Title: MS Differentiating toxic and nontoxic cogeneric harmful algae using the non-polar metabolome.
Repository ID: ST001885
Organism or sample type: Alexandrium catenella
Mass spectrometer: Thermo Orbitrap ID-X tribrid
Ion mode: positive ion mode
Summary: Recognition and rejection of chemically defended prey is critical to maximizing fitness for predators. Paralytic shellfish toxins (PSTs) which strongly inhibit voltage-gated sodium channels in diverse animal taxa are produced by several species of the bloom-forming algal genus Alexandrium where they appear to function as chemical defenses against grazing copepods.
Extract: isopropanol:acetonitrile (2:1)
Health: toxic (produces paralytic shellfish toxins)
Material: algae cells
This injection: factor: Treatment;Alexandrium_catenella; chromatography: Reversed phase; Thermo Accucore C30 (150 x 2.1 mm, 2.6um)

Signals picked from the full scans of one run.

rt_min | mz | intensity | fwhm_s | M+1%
7.18 | 1006.844 | 9.4e5 | 6 | -
7.18 | 1833.393 | 8.0e5 | 6 | 143
7.18 | 869.666 | 6.5e5 | 4 | -
7.18 | 1708.274 | 5.7e5 | 3 | -
7.18 | 1850.623 | 5.6e5 | 5 | -
7.19 | 916.730 | 3.0e6 | 6 | -
7.19 | 1734.290 | 1.9e6 | 4 | -
7.19 | 1736.297 | 1.8e6 | 4 | 45
7.19 | 968.791 | 1.4e6 | 3 | -
7.19 | 945.610 | 1.2e6 | 4 | 85
7.19 | 902.706 | 8.4e5 | 3 | -
7.19 | 902.723 | 7.7e5 | 6 | 70
7.19 | 934.719 | 5.1e5 | 5 | -
7.20 | 980.791 | 3.2e6 | 6 | 47
7.20 | 1024.854 | 7.0e5 | 6 | 103
7.20 | 1809.388 | 6.1e5 | 5 | -
7.20 | 1039.873 | 5.2e5 | 3 | -
7.20 | 933.716 | 4.5e5 | 11 | -
7.20 | 760.645 | 4.1e5 | 3 | -
7.20 | 951.801 | 4.0e5 | 3 | -
7.21 | 864.765 | 3.6e6 | 3 | 55
7.21 | 1884.416 | 2.7e6 | 3 | 58
7.21 | 1034.817 | 2.2e6 | 2 | 71
7.21 | 959.731 | 1.5e6 | 6 | 66
7.21 | 838.750 | 1.2e6 | 5 | 59
7.21 | 992.771 | 7.5e5 | 2 | -
7.21 | 959.635 | 4.9e5 | 6 | -
7.22 | 1042.786 | 3.4e6 | 3 | 62
7.22 | 1008.802 | 1.9e6 | 4 | -
7.22 | 1230.346 | 1.8e6 | 4 | 72
7.22 | 492.405 | 1.6e6 | 14 | -
7.22 | 1048.833 | 1.4e6 | 3 | 79
7.22 | 1022.817 | 9.6e5 | 4 | 100
7.22 | 970.698 | 6.6e5 | 2 | -
7.22 | 1071.821 | 5.3e5 | 2 | -
7.23 | 922.771 | 2.7e6 | 7 | 55
7.23 | 992.849 | 1.5e6 | 4 | 55
7.23 | 1229.346 | 1.3e6 | 3 | -
7.23 | 856.703 | 1.2e6 | 4 | 43
7.23 | 1006.865 | 8.9e5 | 3 | -
7.23 | 943.679 | 7.7e5 | 6 | 78
7.23 | 279.159 | 7.7e5 | 3 | -
7.23 | 1890.380 | 5.8e5 | 2 | -
7.24 | 824.677 | 2.2e6 | 6 | 44
7.24 | 1407.138 | 1.2e6 | 4 | 103
7.24 | 843.648 | 1.1e6 | 6 | -
7.24 | 866.724 | 9.5e5 | 3 | -
7.24 | 1859.407 | 8.6e5 | 8 | 104
7.24 | 906.776 | 7.2e5 | 4 | 59
7.24 | 1501.968 | 6.0e5 | 4 | -
7.24 | 894.754 | 4.7e5 | 3 | -
7.25 | 908.770 | 3.9e6 | 3 | 75
7.25 | 800.716 | 3.3e6 | 3 | 57
7.25 | 912.765 | 2.2e6 | 8 | 71
7.25 | 1886.430 | 1.6e6 | 4 | 90
7.25 | 917.723 | 7.4e5 | 6 | -
7.25 | 867.647 | 4.5e6 | 4 | 56
7.25 | 922.786 | 2.3e6 | 4 | 70
7.25 | 908.734 | 1.9e6 | 4 | 65
7.25 | 1764.337 | 1.4e6 | 3 | 79
7.25 | 965.800 | 1.3e6 | 9 | -
7.25 | 851.696 | 1.2e6 | 4 | 42
7.25 | 929.735 | 8.7e5 | 3 | -
7.25 | 1588.300 | 7.3e5 | 3 | -
7.25 | 882.719 | 6.9e5 | 2 | -
7.25 | 967.815 | 6.7e5 | 2 | -
7.25 | 819.707 | 6.5e5 | 3 | -
7.25 | 961.651 | 6.0e5 | 3 | 50
7.25 | 1366.093 | 5.3e5 | 4 | -
7.25 | 721.578 | 5.2e5 | 6 | -
7.25 | 896.734 | 5.0e5 | 3 | -
7.25 | 1891.385 | 4.8e5 | 4 | -
7.25 | 372.319 | 4.1e5 | 8 | -
7.26 | 1733.366 | 4.6e6 | 3 | 118
7.26 | 900.707 | 2.8e6 | 4 | 58
7.26 | 915.717 | 2.1e6 | 3 | -
7.26 | 876.708 | 1.6e6 | 5 | 76
7.26 | 1738.321 | 1.5e6 | 3 | 87
7.26 | 850.692 | 1.4e6 | 5 | -
7.26 | 1707.349 | 1.1e6 | 2 | 115
7.26 | 886.750 | 1.0e6 | 6 | -
7.26 | 909.637 | 9.9e5 | 3 | -
7.26 | 943.737 | 7.8e5 | 8 | 81
7.26 | 815.689 | 6.9e5 | 6 | -
7.26 | 921.831 | 6.2e5 | 4 | -
7.26 | 978.812 | 5.2e5 | 3 | 65
7.26 | 1007.811 | 4.5e5 | 4 | -
7.26 | 1587.296 | 4.1e5 | 2 | -
7.27 | 946.843 | 1.7e6 | 4 | 79
7.27 | 1657.334 | 1.5e6 | 3 | 140
7.27 | 842.745 | 9.4e5 | 3 | 50
7.27 | 1684.354 | 8.3e5 | 3 | -
7.27 | 1326.030 | 6.0e5 | 5 | -
7.27 | 810.718 | 5.8e5 | 4 | -
7.27 | 841.690 | 4.8e5 | 3 | -
7.28 | 932.828 | 4.2e6 | 4 | 56
7.28 | 1376.952 | 2.9e6 | 4 | 88
7.28 | 791.616 | 2.3e6 | 4 | 51
7.28 | 964.796 | 1.5e6 | 11 | -
7.28 | 890.781 | 1.2e6 | 6 | 76
7.28 | 966.812 | 9.0e5 | 4 | -
7.28 | 867.705 | 8.8e5 | 5 | 59
7.28 | 1836.415 | 6.6e5 | 7 | -
7.28 | 956.828 | 5.3e5 | 3 | -
7.28 | 1009.862 | 4.5e5 | 7 | -
7.28 | 845.723 | 4.0e5 | 4 | -
7.29 | 870.755 | 4.4e6 | 4 | 62
7.29 | 762.661 | 3.5e6 | 3 | 51
7.29 | 906.812 | 2.0e6 | 5 | 59
7.29 | 1422.157 | 1.4e6 | 3 | -
7.29 | 868.760 | 1.3e6 | 4 | 47
7.29 | 774.661 | 1.0e6 | 4 | -
7.29 | 1861.425 | 9.3e5 | 6 | 109
7.29 | 1421.153 | 9.2e5 | 3 | -
7.29 | 920.828 | 9.1e5 | 5 | -
7.29 | 887.754 | 9.0e5 | 4 | -
7.29 | 870.718 | 6.8e5 | 3 | 49
7.29 | 832.739 | 6.6e5 | 4 | 84
7.29 | 842.724 | 6.1e5 | 3 | 71
7.29 | 860.734 | 6.0e5 | 6 | -
7.29 | 1662.291 | 4.5e5 | 2 | -
7.30 | 1074.848 | 4.2e6 | 4 | 80
7.30 | 882.755 | 2.4e6 | 4 | 82
7.30 | 1018.786 | 1.9e6 | 3 | 94
7.30 | 896.770 | 1.6e6 | 4 | 62
7.30 | 1011.821 | 1.2e6 | 4 | -
7.30 | 980.828 | 1.1e6 | 5 | -
7.30 | 817.632 | 8.2e5 | 3 | 74
7.30 | 493.408 | 7.4e5 | 5 | -
7.30 | 1913.452 | 6.6e5 | 3 | -
7.30 | 698.630 | 6.5e5 | 3 | 65
7.30 | 968.768 | 6.3e5 | 2 | -
7.30 | 754.635 | 6.1e5 | 3 | -
7.30 | 1911.444 | 5.9e5 | 4 | -
7.30 | 994.843 | 4.7e5 | 6 | -
7.30 | 993.795 | 4.3e5 | 6 | -
7.31 | 1045.726 | 4.1e6 | 3 | 74
7.31 | 995.710 | 3.8e6 | 3 | 67
7.31 | 1006.843 | 2.8e6 | 4 | 68
7.31 | 764.677 | 2.1e6 | 3 | 45
7.31 | 962.781 | 1.4e6 | 4 | 71
7.31 | 945.694 | 1.1e6 | 2 | -
7.31 | 1452.983 | 7.8e5 | 6 | 116
7.31 | 737.608 | 4.8e5 | 3 | -
7.32 | 1068.802 | 2.5e6 | 3 | 88
7.32 | 824.713 | 1.8e6 | 3 | 43
7.32 | 834.755 | 1.8e6 | 3 | 63
7.32 | 838.729 | 1.1e6 | 2 | 51
7.32 | 1379.106 | 7.3e5 | 4 | 91
7.32 | 848.771 | 7.2e5 | 3 | -
7.32 | 1032.859 | 5.6e5 | 3 | 77
7.32 | 1101.868 | 5.0e5 | 3 | -
7.32 | 1144.367 | 3.9e5 | 2 | -
7.32 | 983.790 | 3.9e5 | 4 | -
7.33 | 1303.364 | 1.5e6 | 3 | 82
7.33 | 1402.968 | 1.3e6 | 4 | 91
7.33 | 1020.859 | 1.2e6 | 4 | 81
7.33 | 1888.447 | 1.0e6 | 3 | 72
7.33 | 981.831 | 8.5e5 | 8 | -
7.33 | 992.791 | 8.5e5 | 5 | -
7.33 | 952.739 | 8.2e5 | 5 | -
7.33 | 870.666 | 7.8e5 | 8 | -
7.33 | 1087.852 | 5.7e5 | 3 | -
7.33 | 436.342 | 4.4e5 | 12 | -
7.33 | 755.638 | 4.3e5 | 2 | -
7.34 | 1937.460 | 9.9e5 | 3 | 146
7.34 | 1416.031 | 7.9e5 | 6 | 98
7.34 | 1943.418 | 5.9e5 | 3 | -
7.34 | 1505.142 | 5.0e5 | 4 | 99
7.35 | 926.723 | 1.5e6 | 5 | -
7.35 | 1327.063 | 1.2e6 | 4 | 75
7.35 | 935.653 | 1.1e6 | 4 | 49
7.35 | 1710.370 | 9.6e5 | 3 | -
7.35 | 1564.147 | 6.0e5 | 4 | -
7.35 | 945.610 | 5.1e5 | 2 | -
7.35 | 1741.339 | 4.5e5 | 4 | 113
7.35 | 1914.460 | 4.0e5 | 4 | -
7.36 | 934.786 | 4.6e6 | 5 | 74
7.36 | 1785.397 | 3.2e6 | 3 | 123
7.36 | 948.802 | 2.6e6 | 5 | 69
7.36 | 970.786 | 2.1e6 | 4 | 76
7.36 | 1761.396 | 1.7e6 | 4 | 121
7.36 | 1735.381 | 1.6e6 | 3 | 97
7.36 | 1816.368 | 1.5e6 | 3 | 122
7.36 | 869.663 | 1.3e6 | 7 | -
7.36 | 800.677 | 1.1e6 | 5 | 42
7.36 | 750.661 | 1.0e6 | 4 | 68
7.36 | 1767.355 | 6.4e5 | 3 | -
7.36 | 921.774 | 6.2e5 | 3 | -
7.36 | 955.750 | 5.7e5 | 4 | -
7.36 | 1018.828 | 5.4e5 | 3 | 82
7.36 | 894.752 | 4.3e5 | 5 | -
7.37 | 850.692 | 2.5e6 | 4 | 56
7.37 | 922.786 | 2.4e6 | 4 | 85
7.37 | 867.718 | 1.6e6 | 9 | -
7.37 | 866.781 | 1.4e6 | 3 | 54
7.37 | 1790.352 | 9.6e5 | 3 | 99
7.37 | 724.645 | 9.0e5 | 7 | 57
7.37 | 1510.153 | 7.8e5 | 4 | 145
7.37 | 878.714 | 5.0e5 | 2 | -
